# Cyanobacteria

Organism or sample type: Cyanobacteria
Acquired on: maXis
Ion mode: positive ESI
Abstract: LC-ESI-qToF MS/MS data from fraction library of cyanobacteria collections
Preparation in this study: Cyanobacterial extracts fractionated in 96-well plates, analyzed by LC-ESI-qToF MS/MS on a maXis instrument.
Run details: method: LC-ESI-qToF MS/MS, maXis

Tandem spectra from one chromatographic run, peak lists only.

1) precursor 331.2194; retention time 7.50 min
{"mz": [53.080,135.115,187.071,262.954,287.207,303.190,314.208,329.243,329.273,331.222],
 "y": [59,60,75,63,63,62,66,130,60,1000]}

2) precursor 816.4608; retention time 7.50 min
{"mz": [324.831,339.167,380.239,461.023,580.244,591.497,602.276,616.288,630.367,773.434],
 "y": [400,1000,985,392,431,423,554,808,408,469]}

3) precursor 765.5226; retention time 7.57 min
{"mz": [285.175,384.887,396.235,424.892,430.916,663.057,681.506,681.704,720.445,765.531],
 "y": [102,104,151,98,141,96,110,94,98,1000]}

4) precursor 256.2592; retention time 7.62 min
{"mz": [95.088,149.106,156.880,189.162,197.018,214.018,223.092,235.114,236.150,248.957],
 "y": [862,880,880,880,932,983,948,914,1000,862]}

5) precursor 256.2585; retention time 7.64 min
{"mz": [103.076,108.022,123.039,139.157,162.075,187.187,189.164,217.934,221.093,226.128],
 "y": [839,903,935,1000,887,903,935,903,823,807]}

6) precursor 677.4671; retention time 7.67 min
{"mz": [221.146,264.188,436.183,472.007,473.327,565.207,606.354,610.232,611.236,629.953],
 "y": [938,969,813,797,860,875,797,813,860,1000]}

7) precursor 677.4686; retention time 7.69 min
{"mz": [262.919,273.183,279.067,333.146,335.217,574.091,590.798,603.262,610.784,613.576],
 "y": [854,1000,873,891,854,891,873,945,873,963]}

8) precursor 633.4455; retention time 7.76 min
{"mz": [163.989,226.947,326.254,331.227,398.294,504.857,545.843,572.356,618.585,633.455],
 "y": [62,131,60,58,73,64,62,64,62,1000]}

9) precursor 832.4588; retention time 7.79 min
{"mz": [339.169,459.226,460.222,545.264,616.293,617.299,686.340,784.458,830.447,832.470],
 "y": [75,109,55,52,243,79,145,52,52,1000]}

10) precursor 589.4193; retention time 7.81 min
{"mz": [213.165,232.078,277.095,361.898,378.142,411.358,412.360,429.260,429.380,589.427],
 "y": [41,44,45,40,41,70,62,42,57,1000]}

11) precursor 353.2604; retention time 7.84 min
{"mz": [109.104,208.140,249.146,250.147,267.163,288.920,298.938,338.348,351.251,353.265],
 "y": [176,118,292,130,100,88,86,134,186,1000]}

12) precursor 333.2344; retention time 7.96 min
{"mz": [186.970,240.874,250.968,270.944,274.893,278.173,297.190,331.189,331.223,331.263],
 "y": [345,317,351,358,304,345,324,493,507,1000]}

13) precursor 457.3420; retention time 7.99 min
{"mz": [183.031,280.975,284.156,284.317,364.907,367.192,395.174,425.775,434.149,454.364],
 "y": [660,792,830,830,660,1000,962,849,774,774]}

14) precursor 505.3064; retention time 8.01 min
{"mz": [275.203,335.906,387.125,394.872,425.297,443.315,492.723,502.365,502.394,503.386],
 "y": [540,620,490,540,930,620,590,860,1000,810]}

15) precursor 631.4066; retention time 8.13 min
{"mz": [226.953,233.123,269.060,362.928,424.899,430.917,525.301,628.328,629.159,629.274],
 "y": [553,317,348,435,1000,609,404,360,342,329]}

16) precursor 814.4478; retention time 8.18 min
{"mz": [339.167,346.198,378.224,431.234,459.225,460.231,461.252,627.348,628.335,628.367],
 "y": [1000,322,624,363,445,371,228,441,310,273]}

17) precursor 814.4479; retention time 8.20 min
{"mz": [158.962,226.949,339.173,340.152,378.229,379.224,431.233,459.226,627.345,665.176],
 "y": [372,294,697,330,766,303,349,1000,706,280]}

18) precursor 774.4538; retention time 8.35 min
{"mz": [226.948,338.231,339.174,413.268,478.276,527.145,587.348,620.274,658.249,772.511],
 "y": [792,1000,987,779,740,818,779,688,714,701]}

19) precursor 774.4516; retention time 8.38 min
{"mz": [226.958,228.953,338.166,338.247,344.934,443.328,461.182,634.922,654.703,713.936],
 "y": [902,587,1000,565,511,533,576,522,533,631]}

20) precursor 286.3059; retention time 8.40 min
{"mz": [136.975,216.096,220.936,225.222,228.965,233.146,234.071,252.164,257.147,284.298],
 "y": [397,388,1000,422,379,440,414,379,431,681]}

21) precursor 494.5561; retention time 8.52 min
{"mz": [226.948,288.920,290.072,349.209,362.924,430.896,464.110,467.095,474.306,491.314],
 "y": [463,1000,412,412,522,485,419,419,404,382]}

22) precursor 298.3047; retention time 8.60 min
{"mz": [158.151,158.930,163.904,197.030,208.944,228.236,229.234,253.152,278.180,298.309],
 "y": [70,72,93,75,72,181,73,88,91,1000]}

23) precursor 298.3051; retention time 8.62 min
{"mz": [165.091,187.000,205.078,209.788,214.916,220.939,227.922,228.231,232.937,278.183],
 "y": [358,358,350,467,1000,387,394,526,876,365]}

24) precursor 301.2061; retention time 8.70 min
{"mz": [127.146,152.150,239.248,240.241,240.276,257.246,258.250,275.253,299.161,301.210],
 "y": [68,61,68,131,72,130,344,89,68,1000]}

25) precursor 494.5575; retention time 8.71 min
{"mz": [111.039,133.090,174.101,239.234,243.297,455.350,457.808,468.831,491.381,492.372],
 "y": [566,618,645,1000,645,579,579,671,631,763]}

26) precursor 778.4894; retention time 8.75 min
{"mz": [161.134,184.080,264.232,265.235,292.229,559.357,591.380,619.377,746.479,747.475],
 "y": [242,270,1000,246,347,208,411,722,317,226]}

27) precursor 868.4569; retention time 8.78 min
{"mz": [226.955,386.228,477.298,800.333,800.483,801.481,802.486,822.467,823.482,825.451],
 "y": [91,150,81,74,1000,598,198,99,137,85]}

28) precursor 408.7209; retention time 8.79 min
{"mz": [221.177,247.104,250.179,258.152,294.161,368.311,377.308,380.214,381.211,387.209],
 "y": [881,641,1000,809,392,976,450,402,383,392]}

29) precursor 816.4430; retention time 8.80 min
{"mz": [226.955,270.856,329.195,353.269,355.258,392.714,657.392,719.458,733.594,814.492],
 "y": [941,863,726,687,706,1000,941,745,726,804]}

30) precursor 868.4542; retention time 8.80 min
{"mz": [249.152,381.191,730.374,800.483,800.597,801.484,802.488,823.468,864.425,865.500],
 "y": [95,108,88,1000,91,618,169,127,95,102]}

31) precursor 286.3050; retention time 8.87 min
{"mz": [98.098,102.088,117.092,218.946,231.148,245.000,258.045,262.148,284.294,284.340],
 "y": [74,69,72,69,79,65,76,62,1000,69]}

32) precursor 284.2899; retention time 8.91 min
{"mz": [106.935,113.133,135.056,149.127,177.169,217.166,247.241,248.247,265.185,265.249],
 "y": [492,508,441,500,678,644,1000,508,466,788]}

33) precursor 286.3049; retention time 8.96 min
{"mz": [76.040,203.158,218.140,222.910,234.144,243.243,243.889,261.909,284.294,284.333],
 "y": [214,206,248,179,172,183,164,164,1000,176]}

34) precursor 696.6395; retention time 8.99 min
{"mz": [264.266,265.257,282.281,283.278,300.289,424.892,425.900,678.639,679.646,696.649],
 "y": [112,132,149,131,117,135,70,179,105,1000]}

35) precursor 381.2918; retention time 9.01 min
{"mz": [109.102,158.978,220.161,226.946,239.237,326.236,337.166,339.185,357.198,381.296],
 "y": [310,69,68,90,87,70,75,131,94,1000]}

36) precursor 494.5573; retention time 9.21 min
{"mz": [242.283,262.119,288.920,292.974,329.233,362.927,381.303,490.065,492.222,494.563],
 "y": [82,52,111,52,59,92,158,58,52,1000]}

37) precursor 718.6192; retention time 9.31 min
{"mz": [197.155,269.863,321.161,425.106,451.449,491.366,642.755,687.444,687.958,715.628],
 "y": [635,689,635,730,919,649,743,662,1000,689]}

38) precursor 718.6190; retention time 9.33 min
{"mz": [167.074,267.170,344.008,385.239,584.389,686.931,687.437,715.418,716.627,718.628],
 "y": [59,60,61,61,57,58,56,55,55,1000]}

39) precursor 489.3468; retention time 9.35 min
{"mz": [109.103,158.966,193.196,216.925,226.949,288.918,404.924,416.886,487.246,487.363],
 "y": [824,971,750,750,1000,956,868,721,735,897]}

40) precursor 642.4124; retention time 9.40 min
{"mz": [152.048,226.946,237.218,288.924,374.192,480.719,525.850,626.563,639.948,642.421],
 "y": [93,127,84,107,88,97,86,95,90,1000]}

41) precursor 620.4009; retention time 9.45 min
{"mz": [265.273,279.925,554.338,595.828,604.608,605.606,617.430,617.939,618.433,620.409],
 "y": [88,79,85,79,123,87,163,149,208,1000]}

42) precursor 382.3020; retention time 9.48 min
{"mz": [132.986,243.212,245.227,313.996,314.843,357.669,367.344,369.793,379.311,382.305],
 "y": [40,43,51,52,50,44,42,51,43,1000]}

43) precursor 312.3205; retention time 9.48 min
{"mz": [82.925,139.984,164.013,217.872,237.178,272.268,289.688,310.265,310.312],
 "y": [412,536,381,371,474,588,443,443,1000]}

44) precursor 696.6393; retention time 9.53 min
{"mz": [264.266,265.251,282.279,300.289,301.290,678.634,679.639,680.642,694.624,696.649],
 "y": [78,65,252,168,77,297,138,59,48,1000]}

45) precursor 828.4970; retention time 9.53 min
{"mz": [184.075,226.948,339.181,392.278,393.271,459.215,531.385,628.869,825.512,828.506],
 "y": [102,122,94,108,104,162,108,106,118,1000]}

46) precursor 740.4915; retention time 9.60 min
{"mz": [171.036,226.952,564.460,592.456,651.485,652.485,697.523,723.464,724.466,725.409],
 "y": [722,488,481,494,1000,444,395,346,383,321]}

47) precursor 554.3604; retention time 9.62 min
{"mz": [144.076,151.024,164.126,195.101,226.948,482.970,543.872,551.349,551.633,551.890],
 "y": [449,370,386,441,1000,370,417,598,386,402]}

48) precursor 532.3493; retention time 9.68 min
{"mz": [226.951,231.124,276.151,385.074,468.807,469.838,521.856,529.423,529.880,530.373],
 "y": [1000,671,658,849,712,781,781,712,658,973]}

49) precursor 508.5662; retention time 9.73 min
{"mz": [158.963,258.314,271.144,272.854,338.346,345.046,387.798,481.249,499.869,500.323],
 "y": [726,589,795,576,589,932,576,1000,767,617]}

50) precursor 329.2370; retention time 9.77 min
{"mz": [135.111,268.272,273.709,283.264,285.276,286.287,287.305,303.286,326.335,329.240],
 "y": [101,85,113,95,173,229,88,141,101,1000]}

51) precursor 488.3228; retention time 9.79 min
{"mz": [133.089,155.104,313.263,336.277,352.203,453.790,478.362,485.366,485.867,488.330],
 "y": [88,58,53,54,63,60,65,54,55,1000]}

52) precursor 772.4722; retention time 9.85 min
{"mz": [226.951,336.250,339.171,340.175,362.925,431.210,459.230,460.232,461.225,585.358],
 "y": [1000,625,834,524,458,375,786,429,506,381]}

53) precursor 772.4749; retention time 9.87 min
{"mz": [226.949,336.247,339.167,362.924,430.918,459.229,460.226,498.904,566.890,585.364],
 "y": [543,241,1000,320,503,567,335,329,332,341]}

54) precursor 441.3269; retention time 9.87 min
{"mz": [141.018,179.145,226.951,283.322,290.188,329.239,338.196,376.785,377.787,386.796],
 "y": [277,321,308,277,327,346,358,1000,346,283]}

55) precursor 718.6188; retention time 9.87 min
{"mz": [136.006,158.963,175.946,262.899,284.221,377.083,416.870,573.076,582.241,620.438],
 "y": [774,792,1000,792,774,849,887,831,906,944]}

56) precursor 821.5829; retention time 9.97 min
{"mz": [167.945,184.072,226.947,290.241,494.574,550.843,585.212,707.288,751.026,769.736],
 "y": [588,635,1000,541,541,635,588,541,529,518]}

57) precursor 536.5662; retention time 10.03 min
{"mz": [238.074,260.911,284.840,373.972,446.358,457.285,495.297,496.303,497.300,514.240],
 "y": [43,48,46,52,54,51,1000,398,153,49]}

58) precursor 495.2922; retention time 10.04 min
{"mz": [158.966,226.950,312.326,352.838,362.931,430.913,455.556,474.318,478.524,484.293],
 "y": [145,1000,127,151,140,200,121,125,116,119]}

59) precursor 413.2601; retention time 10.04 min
{"mz": [105.070,131.097,213.011,282.321,297.687,301.138,313.270,410.471,411.479,413.266],
 "y": [54,53,53,60,56,93,53,215,143,1000]}

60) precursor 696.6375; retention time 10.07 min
{"mz": [226.955,253.269,264.268,265.256,282.278,283.280,300.292,660.624,678.642,679.637],
 "y": [343,227,511,232,1000,168,277,402,511,189]}

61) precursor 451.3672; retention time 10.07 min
{"mz": [156.944,159.013,274.860,405.151,413.261,413.989,414.272,429.859,449.009,449.416],
 "y": [263,362,276,329,1000,270,434,276,270,322]}

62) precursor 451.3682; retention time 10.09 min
{"mz": [207.247,226.943,255.233,286.217,314.173,332.844,382.828,412.322,413.269,451.375],
 "y": [28,33,28,31,28,34,30,30,122,1000]}

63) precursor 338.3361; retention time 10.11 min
{"mz": [112.124,156.135,167.175,170.151,219.206,240.237,298.308,303.304,321.317,322.320],
 "y": [224,212,232,224,252,236,296,288,1000,436]}

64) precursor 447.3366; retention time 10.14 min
{"mz": [129.056,218.090,234.882,268.851,308.891,348.262,409.268,444.801,445.271,445.364],
 "y": [731,884,769,692,846,673,962,789,884,1000]}

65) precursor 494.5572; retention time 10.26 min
{"mz": [158.961,226.950,242.282,270.314,271.317,312.327,362.923,453.777,471.794,494.564],
 "y": [21,68,20,21,24,49,24,17,17,1000]}

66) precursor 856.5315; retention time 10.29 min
{"mz": [53.912,158.964,226.951,332.209,340.177,675.838,718.633,719.634,720.642,721.647],
 "y": [132,173,145,124,136,114,1000,593,210,230]}

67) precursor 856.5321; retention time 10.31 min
{"mz": [226.950,270.239,460.217,718.629,719.627,720.636,853.567,854.566,854.654,856.542],
 "y": [212,56,59,425,88,96,64,77,69,1000]}

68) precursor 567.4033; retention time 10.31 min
{"mz": [158.961,226.950,227.958,294.937,295.931,362.921,371.234,430.915,565.411,567.411],
 "y": [149,411,65,146,49,103,48,260,57,1000]}

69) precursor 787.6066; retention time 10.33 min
{"mz": [226.951,339.166,340.167,459.227,463.115,718.629,719.633,720.625,721.620,784.563],
 "y": [193,341,153,166,161,1000,602,373,158,253]}

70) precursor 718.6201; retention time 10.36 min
{"mz": [158.963,226.950,362.920,408.174,424.065,447.897,522.576,532.354,716.673,718.630],
 "y": [80,90,58,51,44,61,43,44,43,1000]}

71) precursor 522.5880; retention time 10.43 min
{"mz": [201.160,221.119,270.317,319.320,320.863,352.360,378.364,388.860,520.580,522.595],
 "y": [30,30,69,30,58,30,36,32,87,1000]}

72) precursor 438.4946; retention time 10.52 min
{"mz": [170.056,282.146,293.184,307.215,358.773,367.271,376.792,377.294,377.790,438.500],
 "y": [122,100,104,111,102,98,192,130,113,1000]}

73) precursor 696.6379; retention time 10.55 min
{"mz": [158.965,226.953,282.278,300.284,362.926,424.894,439.402,630.574,678.632,679.647],
 "y": [665,798,832,1000,491,491,416,410,722,803]}

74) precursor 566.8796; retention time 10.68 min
{"mz": [158.964,226.951,226.989,294.937,336.869,362.927,430.910,432.910,528.293,566.886],
 "y": [137,872,121,234,105,1000,614,153,115,111]}

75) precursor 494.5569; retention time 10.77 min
{"mz": [119.093,158.964,226.951,230.752,270.323,312.326,362.930,430.978,460.784,491.422],
 "y": [127,223,1000,131,120,116,360,124,129,129]}

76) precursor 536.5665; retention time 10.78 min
{"mz": [124.108,128.957,158.963,191.074,284.301,366.342,420.800,438.512,521.298,533.305],
 "y": [689,675,757,635,1000,703,730,797,784,649]}

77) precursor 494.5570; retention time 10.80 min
{"mz": [158.962,226.951,294.944,347.253,362.926,451.797,453.803,471.796,489.812,492.656],
 "y": [216,1000,254,160,417,169,233,166,175,222]}

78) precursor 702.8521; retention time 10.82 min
{"mz": [158.964,226.952,289.987,294.948,362.924,368.991,430.913,431.920,498.899,566.891],
 "y": [239,282,89,140,295,91,1000,157,415,282]}

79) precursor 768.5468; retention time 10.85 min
{"mz": [158.963,226.950,362.927,430.913,498.904,499.907,566.889,592.526,593.533,634.873],
 "y": [231,995,402,818,970,278,486,1000,551,306]}

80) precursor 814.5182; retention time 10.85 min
{"mz": [226.950,273.157,339.168,341.127,459.226,460.227,492.430,676.610,679.092,748.782],
 "y": [683,306,1000,311,439,278,300,278,328,272]}

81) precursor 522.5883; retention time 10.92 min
{"mz": [184.887,226.952,252.875,320.867,350.340,379.389,388.847,456.838,520.579,522.596],
 "y": [46,43,47,86,119,46,63,46,65,1000]}

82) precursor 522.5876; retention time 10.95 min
{"mz": [184.892,216.920,226.949,252.873,320.865,350.340,351.349,378.375,388.850,520.576],
 "y": [584,445,405,485,1000,648,561,567,717,613]}

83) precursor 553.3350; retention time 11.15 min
{"mz": [372.260,497.280,498.279,499.289,500.293,508.538,550.628,551.369,551.626,553.343],
 "y": [82,1000,323,96,93,133,216,240,93,90]}

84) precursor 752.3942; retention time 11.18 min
{"mz": [158.969,226.953,226.980,320.862,709.377,710.382,711.378,712.378,749.499,750.497],
 "y": [144,126,118,154,1000,745,521,248,188,115]}

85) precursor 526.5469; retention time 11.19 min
{"mz": [226.949,254.286,284.298,312.328,313.330,340.359,341.359,342.360,523.600,524.607],
 "y": [529,378,258,774,768,701,453,293,1000,381]}

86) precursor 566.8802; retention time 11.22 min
{"mz": [158.961,226.950,294.935,340.366,362.925,363.924,430.914,498.893,564.610,565.370],
 "y": [264,1000,623,166,796,305,947,161,154,137]}

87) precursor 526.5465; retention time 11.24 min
{"mz": [226.948,270.321,282.313,294.314,312.323,313.330,326.344,340.355,341.361,523.601],
 "y": [346,215,341,194,1000,374,258,432,205,440]}

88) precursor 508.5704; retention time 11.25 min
{"mz": [271.314,298.309,306.903,316.226,433.274,470.387,493.544,505.382,506.527,506.610],
 "y": [548,505,505,516,548,537,747,495,1000,600]}

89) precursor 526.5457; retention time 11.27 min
{"mz": [175.894,239.230,254.279,312.326,313.328,340.355,341.360,523.595,524.550,524.605],
 "y": [152,201,174,1000,212,587,391,440,174,274]}

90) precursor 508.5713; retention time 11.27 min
{"mz": [141.165,149.021,207.133,226.954,266.195,371.162,373.163,446.895,491.552,506.523],
 "y": [182,166,182,190,174,166,277,233,190,1000]}

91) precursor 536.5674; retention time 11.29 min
{"mz": [175.158,254.290,284.298,325.137,330.847,451.784,520.580,522.535,523.519,534.569],
 "y": [465,414,707,474,448,491,526,457,431,1000]}

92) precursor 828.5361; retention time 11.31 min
{"mz": [226.951,339.170,340.169,392.312,459.223,460.233,477.236,641.425,642.433,828.548],
 "y": [12,85,17,17,58,32,12,27,11,1000]}

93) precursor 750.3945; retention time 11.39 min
{"mz": [709.720,710.724,711.720,712.724,713.723],
 "y": [1000,377,406,217,35]}

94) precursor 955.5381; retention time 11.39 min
{"mz": [541.478,569.488,570.498,613.506,615.532,617.534,645.542,646.546,677.585,953.009],
 "y": [559,1000,372,448,680,347,878,347,798,378]}

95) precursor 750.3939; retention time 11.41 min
{"mz": [709.722,710.726,711.722,712.727,713.731],
 "y": [1000,474,580,168,36]}

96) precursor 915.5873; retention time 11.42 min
{"mz": [227.065,491.480,506.507,507.516,515.565,519.480,565.523,578.568,641.589,912.038],
 "y": [1000,817,725,642,683,617,617,650,625,667]}

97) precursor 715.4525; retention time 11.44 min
{"mz": [159.038,220.244,227.062,284.257,363.095,379.077,459.451,584.192,713.018,713.885],
 "y": [434,310,1000,357,494,381,679,321,399,357]}

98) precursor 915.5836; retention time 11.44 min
{"mz": [227.063,448.444,477.498,518.483,535.521,563.530,578.565,622.575,887.979,902.953],
 "y": [690,772,1000,789,789,731,766,860,661,702]}

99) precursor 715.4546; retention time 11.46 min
{"mz": [184.150,229.070,243.040,256.219,339.329,418.396,459.445,528.597,643.116,658.428],
 "y": [276,292,292,250,1000,266,458,380,318,260]}

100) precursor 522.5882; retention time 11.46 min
{"mz": [140.146,159.038,217.188,321.018,429.348,452.501,481.206,520.572,520.698,520.815],
 "y": [546,535,593,675,512,512,651,570,1000,849]}
